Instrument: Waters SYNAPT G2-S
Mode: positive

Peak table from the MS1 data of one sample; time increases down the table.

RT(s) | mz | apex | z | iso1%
468 | 277.175 | 4.4e2 | - | -
468 | 133.975 | 4.0e2 | - | -
468 | 213.112 | 3.4e2 | - | -
471 | 350.254 | 2.0e3 | 1 | 32
471 | 173.079 | 8.9e2 | - | -
471 | 287.161 | 4.0e2 | - | -
471 | 182.962 | 3.9e2 | - | -
471 | 157.083 | 2.5e2 | - | -
471 | 309.180 | 2.5e2 | - | -
471 | 361.233 | 2.4e2 | - | -
471 | 218.157 | 2.4e2 | - | -
471 | 149.083 | 2.0e2 | - | -
476 | 191.179 | 6.2e2 | - | -
476 | 277.179 | 3.2e2 | - | -
476 | 287.101 | 2.6e2 | - | -
480 | 272.294 | 1.9e3 | - | -
480 | 251.163 | 8.1e2 | - | -
480 | 143.981 | 4.6e2 | - | -
480 | 333.150 | 3.0e2 | - | -
480 | 331.190 | 2.6e2 | - | -
480 | 291.194 | 2.4e2 | - | -
484 | 215.889 | 5.9e2 | - | -
484 | 345.205 | 5.3e2 | - | -
484 | 273.094 | 4.7e2 | - | -
484 | 242.284 | 2.5e2 | - | -
484 | 158.964 | 2.4e2 | - | -
484 | 189.113 | 2.1e2 | - | -
484 | 162.103 | 1.7e2 | - | -
488 | 186.185 | 6.2e2 | - | -
488 | 149.025 | 2.3e2 | - | -
491 | 355.264 | 1.0e3 | - | -
491 | 351.213 | 7.2e2 | - | -
491 | 323.162 | 5.8e2 | - | -
491 | 235.206 | 3.0e2 | - | -
491 | 268.300 | 2.5e2 | - | -
491 | 122.097 | 1.8e2 | - | -
491 | 114.980 | 1.8e2 | - | -
496 | 117.960 | 1.1e3 | - | -
496 | 100.510 | 8.3e2 | - | -
496 | 283.187 | 4.0e2 | - | -
496 | 331.225 | 3.4e2 | - | -
496 | 136.112 | 2.1e2 | - | -
496 | 377.229 | 1.8e2 | - | -
499 | 395.239 | 2.7e3 | - | -
499 | 194.114 | 4.5e2 | - | -
499 | 295.225 | 3.6e2 | - | -
499 | 116.963 | 1.7e2 | - | -
499 | 195.931 | 1.5e2 | - | -
499 | 339.157 | 1.5e2 | - | -
499 | 453.162 | 1.3e2 | - | -
504 | 115.964 | 2.8e3 | - | -
504 | 271.189 | 2.3e3 | - | -
504 | 243.884 | 7.9e2 | - | -
504 | 156.042 | 5.1e2 | - | -
504 | 261.132 | 3.9e2 | - | -
504 | 321.205 | 3.7e2 | - | -
504 | 138.103 | 2.1e2 | - | -
504 | 141.935 | 2.0e2 | - | -
507 | 124.965 | 2.4e3 | - | -
507 | 436.346 | 9.8e2 | - | -
507 | 329.208 | 5.1e2 | - | -
507 | 289.125 | 3.3e2 | - | -
512 | 243.135 | 1.6e3 | - | -
512 | 385.177 | 1.1e3 | 1 | 25
512 | 165.991 | 7.9e2 | - | -
512 | 401.152 | 3.9e2 | - | -
512 | 218.108 | 2.2e2 | - | -
515 | 249.183 | 1.7e3 | - | -
515 | 133.064 | 1.6e3 | - | -
515 | 263.199 | 7.9e2 | - | -
515 | 140.961 | 2.6e2 | - | -
519 | 143.959 | 6.1e2 | - | -
519 | 142.987 | 3.8e2 | - | -
519 | 167.987 | 3.6e2 | - | -
519 | 120.081 | 2.1e2 | - | -
524 | 335.219 | 1.9e3 | - | -
524 | 105.034 | 6.1e2 | - | -
524 | 367.242 | 4.7e2 | - | -
524 | 116.972 | 4.1e2 | - | -
524 | 174.091 | 4.1e2 | - | -
524 | 132.056 | 3.3e2 | - | -
524 | 321.237 | 3.2e2 | - | -
524 | 165.113 | 2.8e2 | - | -
524 | 221.115 | 2.5e2 | - | -
527 | 395.239 | 2.6e3 | - | -
527 | 503.353 | 1.1e3 | - | -
527 | 430.386 | 9.9e2 | - | -
527 | 163.075 | 6.7e2 | - | -
527 | 405.176 | 2.7e2 | - | -
527 | 311.197 | 2.5e2 | - | -
532 | 277.214 | 1.7e3 | - | -
532 | 566.329 | 1.0e3 | - | -
532 | 361.236 | 7.8e2 | - | -
532 | 219.175 | 7.5e2 | - | -
532 | 101.965 | 5.3e2 | - | -
532 | 245.098 | 3.6e2 | - | -
532 | 317.209 | 3.0e2 | - | -
532 | 385.256 | 1.5e2 | - | -
535 | 639.381 | 2.6e3 | - | -
535 | 669.380 | 2.5e3 | - | -
535 | 617.366 | 1.0e3 | - | -
535 | 319.223 | 6.4e2 | - | -
535 | 245.880 | 2.8e2 | - | -
535 | 178.123 | 2.6e2 | - | -
535 | 160.098 | 2.3e2 | - | -
540 | 126.960 | 1.1e3 | - | -
540 | 429.235 | 5.5e2 | - | -
540 | 174.088 | 2.9e2 | - | -
540 | 104.954 | 2.5e2 | - | -
540 | 332.095 | 1.9e2 | - | -
543 | 401.150 | 4.2e2 | - | -
547 | 327.249 | 1.6e3 | - | -
547 | 345.236 | 1.4e3 | - | -
547 | 226.159 | 1.1e3 | - | -
547 | 135.117 | 2.9e2 | - | -
547 | 377.179 | 1.6e2 | - | -
552 | 313.214 | 2.2e3 | 1 | 28
552 | 550.430 | 1.9e3 | 1 | 33
552 | 291.229 | 1.2e3 | - | -
555 | 282.279 | 1.6e3 | - | -
555 | 366.240 | 1.3e3 | - | -
555 | 349.236 | 5.4e2 | - | -
560 | 399.214 | 1.8e3 | 1 | 31
560 | 315.229 | 1.3e3 | - | -
560 | 307.225 | 6.8e2 | - | -
560 | 329.208 | 3.2e2 | - | -
560 | 685.201 | 3.1e2 | 1 | 67
560 | 258.279 | 2.8e2 | - | -
560 | 305.157 | 2.5e2 | - | -
563 | 242.248 | 1.7e3 | - | -
563 | 305.245 | 1.3e3 | - | -
563 | 261.110 | 1.2e3 | - | -
563 | 561.394 | 9.9e2 | - | -
563 | 399.270 | 8.0e2 | - | -
563 | 622.469 | 7.3e2 | - | -
563 | 449.195 | 5.6e2 | - | -
563 | 195.123 | 5.0e2 | - | -
563 | 181.072 | 4.9e2 | - | -
563 | 153.066 | 4.6e2 | - | -
563 | 335.220 | 3.2e2 | - | -
563 | 191.129 | 2.0e2 | - | -
568 | 311.126 | 2.9e3 | - | -
568 | 327.099 | 1.6e3 | - | -
568 | 473.344 | 1.4e3 | - | -
568 | 619.434 | 8.7e2 | - | -
568 | 535.322 | 7.8e2 | - | -
568 | 236.167 | 7.7e2 | - | -
568 | 705.125 | 6.0e2 | - | -
568 | 489.317 | 5.2e2 | - | -
568 | 402.357 | 4.7e2 | - | -
568 | 684.199 | 4.3e2 | - | -
568 | 367.244 | 3.6e2 | - | -
568 | 229.153 | 3.1e2 | - | -
568 | 329.189 | 3.0e2 | - | -
568 | 165.139 | 2.8e2 | - | -
568 | 346.787 | 2.8e2 | - | -
568 | 221.116 | 2.0e2 | - | -
572 | 184.889 | 2.1e3 | - | -
572 | 224.030 | 7.5e2 | - | -
572 | 343.130 | 6.7e2 | - | -
572 | 220.112 | 6.2e2 | - | -
572 | 152.022 | 6.0e2 | - | -
572 | 136.022 | 5.7e2 | - | -
572 | 343.222 | 5.6e2 | - | -
572 | 707.130 | 5.3e2 | - | -
572 | 398.239 | 5.1e2 | - | -
572 | 284.817 | 4.2e2 | - | -
572 | 141.067 | 3.7e2 | - | -
572 | 579.258 | 3.4e2 | - | -
572 | 362.760 | 2.9e2 | - | -
572 | 362.149 | 2.6e2 | - | -
572 | 251.125 | 2.2e2 | - | -
575 | 373.232 | 2.3e3 | - | -
575 | 405.173 | 1.0e3 | - | -
575 | 351.251 | 9.9e2 | - | -
575 | 319.261 | 8.7e2 | - | -
575 | 664.515 | 7.8e2 | - | -
575 | 389.207 | 7.7e2 | - | -
575 | 138.055 | 6.7e2 | - | -
575 | 705.134 | 6.6e2 | - | -
575 | 445.166 | 6.3e2 | - | -
575 | 167.081 | 5.1e2 | - | -
575 | 381.108 | 5.1e2 | - | -
575 | 407.275 | 4.7e2 | - | -
575 | 331.206 | 4.5e2 | - | -
575 | 236.999 | 4.5e2 | - | -
575 | 255.120 | 4.2e2 | - | -
575 | 302.078 | 4.0e2 | - | -
575 | 188.130 | 2.9e2 | - | -
575 | 681.268 | 2.4e2 | - | -
580 | 425.286 | 2.9e3 | - | -
580 | 114.066 | 1.5e3 | - | -
580 | 427.244 | 1.2e3 | - | -
580 | 185.115 | 1.0e3 | - | -
580 | 339.252 | 7.6e2 | - | -
580 | 300.788 | 5.4e2 | - | -
580 | 193.132 | 4.8e2 | - | -
580 | 160.097 | 4.3e2 | - | -
580 | 359.201 | 4.1e2 | - | -
580 | 136.048 | 4.1e2 | - | -
